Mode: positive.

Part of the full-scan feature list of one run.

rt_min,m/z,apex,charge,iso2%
1.51,782.568,2.1e7,1,-
1.51,391.284,1.0e7,1,-
1.51,784.582,8.7e6,1,-
1.51,768.588,7.4e6,1,17
1.51,794.604,6.4e6,1,-
1.51,806.568,4.6e6,1,-
1.51,766.573,4.4e6,1,-
1.51,836.613,4.2e6,1,-
1.51,746.569,4.1e6,1,-
1.51,780.552,3.5e6,1,-
1.51,772.583,2.9e6,1,-
1.51,718.573,2.9e6,-,-
1.51,792.589,2.3e6,1,-
1.51,149.023,2.2e6,1,-
1.51,744.553,2.0e6,1,-
1.51,774.598,1.9e6,1,-
1.51,744.590,1.8e6,1,-
1.51,814.630,1.3e6,1,19
1.51,89.842,1.3e6,-,-
1.51,184.073,1.2e6,-,-
1.51,90.066,1.1e6,-,-
1.51,87.511,8.1e5,-,-
1.51,89.953,6.3e5,-,-
1.51,90.177,5.5e5,-,-
1.54,758.568,1.7e7,1,-
1.54,384.772,2.2e6,2,-
1.54,796.582,1.3e6,1,-
1.54,754.536,1.2e6,1,-
1.54,84.620,1.2e6,-,-
1.54,84.284,9.1e5,1,-
1.56,732.553,1.9e7,1,22
1.56,788.613,1.3e7,1,12
1.56,706.537,4.1e6,1,9
1.56,746.605,3.7e6,1,14
1.56,730.538,3.2e6,1,-
1.56,84.508,2.4e6,-,-
1.56,756.552,2.1e6,1,-
1.56,86.951,1.1e6,-,-
1.56,81.394,1.1e6,-,-
1.56,716.558,9.9e5,1,-
1.56,862.625,6.1e5,1,-
1.56,692.557,5.9e5,1,-
1.56,720.551,5.7e5,1,-
1.59,393.286,1.1e7,1,-
1.59,376.259,4.1e6,1,3
1.59,704.523,1.9e6,1,-
1.59,434.312,1.7e6,1,-
1.59,719.577,1.3e6,1,-
1.59,256.850,1.1e6,3,-
1.59,718.537,1.0e6,1,-
1.59,748.577,6.6e5,-,-
1.59,800.614,6.2e5,-,-
1.61,703.574,9.3e6,1,12
1.61,352.160,5.8e5,-,-
1.66,243.183,2.3e6,2,-
1.66,701.557,1.3e6,-,-
1.66,675.542,6.0e5,1,-
1.74,524.371,1.3e6,1,10
1.76,90.066,5.7e5,-,-
1.82,496.340,7.2e5,1,-
1.92,813.682,6.5e5,-,-
2.04,160.043,1.7e6,1,4
2.04,176.071,7.0e5,1,-
2.07,335.106,2.8e6,1,4
2.07,228.196,9.9e5,1,-
2.14,226.180,2.0e6,1,-
2.14,244.191,1.6e6,1,-
2.14,343.295,9.4e5,1,-
2.30,440.120,3.8e6,1,5
2.30,424.125,3.4e6,1,3
2.30,439.124,9.3e5,-,-
2.30,423.129,8.0e5,-,-
2.32,429.081,9.2e5,1,-
2.32,445.076,5.4e5,1,-
2.40,195.123,1.6e6,1,-
2.47,199.071,6.4e5,1,-
2.52,502.157,1.8e6,-,-
2.60,151.097,7.9e5,1,-
2.63,127.050,8.6e5,1,-
2.65,170.045,3.0e6,1,-
2.65,171.077,2.0e6,1,-
2.65,519.184,7.6e5,-,-
2.65,507.113,5.9e5,-,-
2.75,521.084,1.4e6,1,-
2.80,157.061,5.6e5,1,-
2.83,188.055,2.1e6,1,-
2.83,134.081,1.1e6,1,-
2.83,206.066,7.1e5,-,-
2.83,304.299,5.6e5,1,-
2.86,83.060,6.3e5,-,-
2.88,123.055,9.8e5,1,-
2.88,90.055,7.0e5,-,-
2.91,442.136,2.0e6,1,5
2.91,410.109,1.3e6,1,-
2.93,346.076,5.8e5,1,-
2.98,192.087,2.9e6,1,-
3.03,144.982,7.8e5,-,-
3.08,475.086,1.2e6,-,-
3.11,187.071,7.6e5,-,-
3.16,381.131,6.2e5,1,-
3.18,326.125,2.6e7,1,2
3.18,430.098,1.6e6,1,-
3.18,272.060,1.3e6,-,-
3.18,331.080,9.8e5,1,-
3.18,288.119,9.0e5,1,-
3.18,429.102,8.3e5,-,-
3.18,308.102,8.2e5,-,-
3.18,367.151,7.8e5,1,-
3.18,484.163,7.8e5,1,-
3.21,325.129,6.5e6,-,-
3.21,309.098,3.6e6,1,-
3.21,127.039,1.3e6,1,10
3.21,311.073,7.7e5,1,-
3.23,289.091,2.2e6,1,61
3.23,343.130,5.3e5,-,-
3.29,353.123,1.4e6,-,-
3.31,354.120,5.2e6,1,2
3.31,359.075,5.7e5,1,-
3.34,185.092,7.9e6,1,-
3.36,113.071,8.0e6,1,-
3.36,170.081,2.4e6,1,-
3.41,232.154,6.3e5,1,-
3.84,180.087,5.4e7,-,-
3.89,157.097,2.5e6,1,-
3.91,181.090,3.7e6,1,1
3.94,162.076,7.1e5,-,-
3.99,438.104,2.0e6,-,-
3.99,387.070,8.5e5,-,-
4.01,136.062,1.5e6,1,-
4.01,493.097,1.2e6,1,5
4.04,143.082,1.4e7,1,-
4.04,488.142,7.6e6,1,5
4.04,487.145,1.8e6,-,-
4.04,469.134,1.5e6,-,-
4.04,455.119,1.2e6,-,-
4.04,335.106,9.1e5,-,-
4.04,130.050,7.1e5,-,-
4.11,470.131,6.1e6,1,-
4.11,456.115,4.7e6,1,-
4.14,382.114,6.7e6,1,-
4.14,217.082,2.9e6,1,-
4.14,381.118,1.6e6,-,-
4.14,199.071,8.2e5,-,-
4.24,426.104,2.7e6,1,-
4.29,117.085,3.8e6,1,-
4.29,425.108,7.2e5,-,-
4.31,470.095,8.1e6,1,4
4.31,220.118,2.3e6,1,-
4.31,240.071,2.2e6,1,-
4.31,442.136,9.6e5,1,-
4.31,205.034,6.2e5,-,-
4.34,289.055,8.0e6,1,2
4.34,469.098,2.1e6,-,-
4.34,245.027,9.3e5,1,-
4.36,475.050,9.9e5,1,-
4.39,166.086,1.7e7,-,-
4.39,511.121,6.6e5,1,-
4.43,746.605,8.3e5,-,-
4.43,618.146,7.2e5,1,-
4.46,760.583,9.4e6,1,13
4.46,786.599,5.1e6,1,-
4.46,398.109,4.4e6,1,3
4.46,810.599,3.2e6,1,24
4.46,788.614,3.1e6,1,-
4.46,732.553,3.0e6,1,30
4.46,808.584,2.9e6,1,-
4.46,758.567,2.5e6,1,-
4.46,464.161,1.1e6,-,-
4.46,784.582,1.1e6,1,-
4.46,397.113,1.0e6,-,-
4.46,201.087,1.0e6,-,-
4.46,768.551,1.0e6,1,-
4.46,746.568,8.6e5,-,-
4.46,768.588,8.5e5,1,24
4.46,706.537,7.2e5,1,-
4.46,796.619,7.0e5,-,-
4.46,794.604,7.0e5,1,-
4.46,454.134,6.8e5,1,-
4.46,296.114,5.9e5,-,-
4.46,752.557,5.4e5,1,21
4.48,166.086,2.3e7,-,-
4.48,782.568,2.4e6,1,-
4.48,289.091,1.3e6,1,6
4.48,628.174,1.2e6,1,-
4.48,326.125,1.2e6,1,-
4.48,127.039,6.9e5,-,-
4.53,175.110,3.9e6,-,-
4.53,393.285,7.3e5,-,-
4.56,176.114,4.1e7,1,1
4.56,129.105,1.7e7,-,-
4.56,120.081,7.1e6,-,-
4.56,167.090,2.2e6,-,-
4.56,703.573,2.1e6,1,-
4.56,172.106,1.8e6,1,8
4.56,128.101,1.5e6,-,-
4.56,586.200,1.4e6,1,-
4.56,576.173,9.4e5,1,-
4.56,126.101,7.5e5,-,-
4.61,568.189,5.4e5,-,-
4.63,410.109,2.6e6,-,-
4.63,206.066,1.2e6,1,-
4.66,427.124,2.4e6,-,-
4.68,428.120,9.2e6,1,-
4.68,148.060,2.1e6,1,-
4.78,409.113,7.2e5,-,-
4.81,148.060,2.5e6,-,-
4.88,132.102,1.5e6,-,-
4.91,139.119,1.4e6,-,-
4.93,432.079,5.5e5,-,-
4.96,132.102,9.3e6,-,-
4.96,433.075,2.1e6,1,4
5.01,139.119,9.4e6,-,-
5.03,173.092,2.5e7,1,1
5.03,247.092,1.2e6,-,-
5.03,155.082,7.5e5,-,-
5.03,124.087,6.7e5,-,-
5.08,541.192,7.2e5,-,-
5.11,132.102,2.0e7,-,-
5.11,542.189,3.2e6,1,5
5.11,549.206,1.4e6,1,4
5.11,129.066,1.1e6,1,-
5.11,111.055,1.0e6,1,-
5.13,308.097,7.9e5,-,-
5.13,538.194,5.3e5,-,-
5.18,139.119,1.5e7,-,-
5.18,524.178,1.1e6,1,6
5.18,531.195,5.4e5,1,-
5.21,584.199,9.1e5,-,-
5.46,204.123,1.5e6,-,-
5.56,86.096,5.3e6,-,-
5.58,120.066,1.9e6,-,-
5.61,311.167,8.4e5,-,-
5.63,173.056,3.0e6,-,-
5.63,304.150,1.8e6,-,-
5.66,162.076,1.6e6,-,-
5.66,130.159,5.6e5,-,-
5.68,133.105,1.9e6,1,-
5.71,120.066,4.4e6,-,-
5.73,133.105,2.1e6,1,-
5.76,132.102,2.9e7,1,1
5.76,139.119,2.1e7,1,-
5.76,86.096,7.0e6,1,-
5.76,92.110,3.7e6,-,-
5.76,176.114,3.2e6,-,-
5.76,102.055,3.1e6,-,-
5.76,150.058,1.6e6,-,-
5.76,263.076,1.2e6,1,-
5.76,138.116,9.4e5,-,-
5.76,420.149,6.8e5,1,-
5.76,127.039,6.0e5,-,-
5.80,289.091,1.2e6,1,-
5.85,118.086,1.7e6,-,-
5.90,277.102,6.5e5,1,-
5.93,292.113,1.4e6,1,-
5.98,199.108,7.5e5,-,-
6.00,102.055,1.4e7,-,-
6.00,138.049,6.1e6,1,4
6.00,205.097,3.9e6,1,-
6.00,188.071,3.7e6,1,-
6.00,216.134,9.9e5,-,-
6.00,83.060,6.0e5,-,-
6.03,156.072,2.4e7,-,-
6.03,150.058,9.5e6,1,7
6.03,133.032,3.9e6,1,4
6.03,138.076,1.3e6,1,-
6.03,158.068,1.1e6,-,-
6.03,205.082,7.8e5,-,-
6.03,104.071,6.4e5,-,-
6.05,120.066,1.5e7,1,1
6.08,203.103,2.3e7,1,1
6.08,530.152,1.2e6,-,-
6.08,155.069,1.1e6,-,-
6.08,109.063,9.1e5,-,-
6.08,233.077,8.2e5,-,-
6.08,512.141,7.8e5,1,-
6.10,83.060,5.7e5,-,-
6.18,180.087,1.2e7,-,-
6.20,102.055,1.7e7,1,-
6.20,138.076,1.2e6,-,-
6.20,222.097,8.9e5,1,-
6.23,119.082,6.3e5,-,-
6.30,141.066,8.8e5,1,-
6.33,159.076,1.3e6,1,-
6.35,118.086,1.9e6,-,-
6.45,132.102,2.5e6,-,-
6.55,178.123,6.0e5,1,-
6.58,100.112,8.1e5,-,-
6.63,166.086,1.4e6,1,-
6.63,129.105,1.0e6,-,-
6.68,176.114,2.5e6,-,-
6.68,202.119,7.5e5,-,-
6.70,203.139,5.6e5,1,-
6.73,307.113,1.9e6,1,-
6.73,173.056,1.0e6,1,-
6.73,292.113,6.3e5,1,-
6.73,158.154,5.5e5,1,-
6.75,289.055,9.5e5,-,-
6.83,120.066,6.1e6,-,-
6.83,118.086,4.1e6,-,-
6.86,116.071,1.7e6,-,-
6.91,118.086,4.8e6,1,1
6.91,124.100,4.0e6,-,-
6.91,77.091,9.5e5,-,-
6.93,174.040,9.1e5,1,-
6.93,234.097,5.6e5,1,-
6.98,230.186,1.4e6,1,-
7.03,88.112,9.3e5,1,-
7.08,122.084,1.5e7,-,-
7.11,116.071,7.0e7,1,-
7.13,205.118,8.9e5,1,-
7.13,241.154,6.9e5,1,-
7.13,75.076,6.9e5,-,-
7.13,116.067,5.9e5,-,-
7.13,83.060,5.7e5,-,-
7.16,165.051,1.2e6,1,-
7.16,170.129,1.2e6,1,-
7.16,116.066,6.3e5,-,-
7.16,121.081,5.8e5,-,-
7.18,117.074,3.8e6,-,-
7.18,594.145,5.5e5,1,-
7.21,554.152,1.6e6,1,-
7.21,479.081,1.4e6,1,4
7.21,572.162,1.1e6,1,-
7.21,687.225,8.6e5,1,-
7.21,461.070,6.6e5,1,-
7.21,116.075,5.8e5,1,-
7.23,474.126,4.1e6,1,4
7.23,456.115,3.6e6,1,4
7.23,396.094,1.7e6,1,-
7.23,70.065,1.5e6,-,-
7.23,139.050,1.2e6,1,-
7.23,438.104,1.0e6,1,-
7.23,473.129,9.2e5,-,-
7.23,455.118,9.2e5,-,-
7.23,271.092,7.3e5,1,-
7.23,191.103,6.7e5,-,-
7.26,462.124,3.2e6,1,3
7.26,364.087,3.1e6,1,2
7.26,194.048,1.1e6,1,-
7.26,124.100,9.8e5,-,-
7.26,157.061,7.6e5,-,-
7.26,405.113,7.1e5,1,-
7.26,468.138,6.6e5,-,-
7.28,347.060,1.8e6,1,-
7.33,442.099,3.4e6,1,4
7.33,247.092,2.1e6,1,-
7.36,130.068,8.8e5,-,-
7.36,441.103,8.0e5,-,-
7.36,156.072,6.4e5,-,-
7.41,192.108,1.8e7,1,1
7.41,182.081,1.2e7,1,-
7.41,174.085,3.5e6,-,-
7.41,145.100,3.2e6,-,-
7.41,165.055,2.7e6,1,-
7.41,136.076,2.6e6,1,-
7.41,191.105,1.4e6,-,-
7.41,447.055,7.3e5,1,-
7.41,188.101,6.4e5,-,-
7.43,454.177,1.7e6,1,-
7.43,444.150,1.1e6,1,4
7.43,262.092,8.3e5,-,-
7.46,384.153,7.5e5,1,-
7.46,127.076,5.4e5,-,-
7.48,378.139,3.4e6,1,3
7.48,189.087,1.6e6,1,-
7.48,424.089,1.0e6,-,-
7.53,245.065,3.2e6,1,2
7.53,120.066,2.3e6,-,-
7.56,263.076,1.4e7,1,2
7.56,285.058,8.2e5,1,-
7.58,321.129,7.1e5,1,-
7.58,382.134,5.4e5,1,-
7.61,206.102,5.2e6,1,1
7.61,89.034,3.8e6,1,-
7.66,162.113,7.0e6,1,1
7.66,225.072,3.4e6,1,-
7.66,190.035,2.3e6,-,-
7.71,146.118,1.6e6,1,-
7.73,230.027,4.0e6,1,-
7.86,155.045,1.7e6,1,-
7.86,195.038,7.8e5,1,-
7.86,173.056,7.6e5,1,-
7.88,274.103,1.2e6,1,-
7.91,207.061,7.5e5,1,-
7.96,366.132,7.3e5,1,-
8.01,249.108,9.1e5,1,-
8.03,154.044,1.5e6,-,-
8.06,306.129,1.2e6,1,-
8.08,172.067,2.4e7,1,4
8.08,166.053,1.6e7,1,4
8.08,171.064,1.1e6,-,-
8.08,149.027,8.8e5,1,6
8.11,118.086,2.5e6,-,-
8.13,145.100,7.0e5,-,-
8.18,203.066,5.4e6,1,-
8.18,185.056,1.3e6,1,-
8.23,354.103,2.9e6,1,3
8.26,344.090,7.7e5,1,-
8.26,296.097,7.6e5,-,-
8.31,247.057,1.6e7,1,2
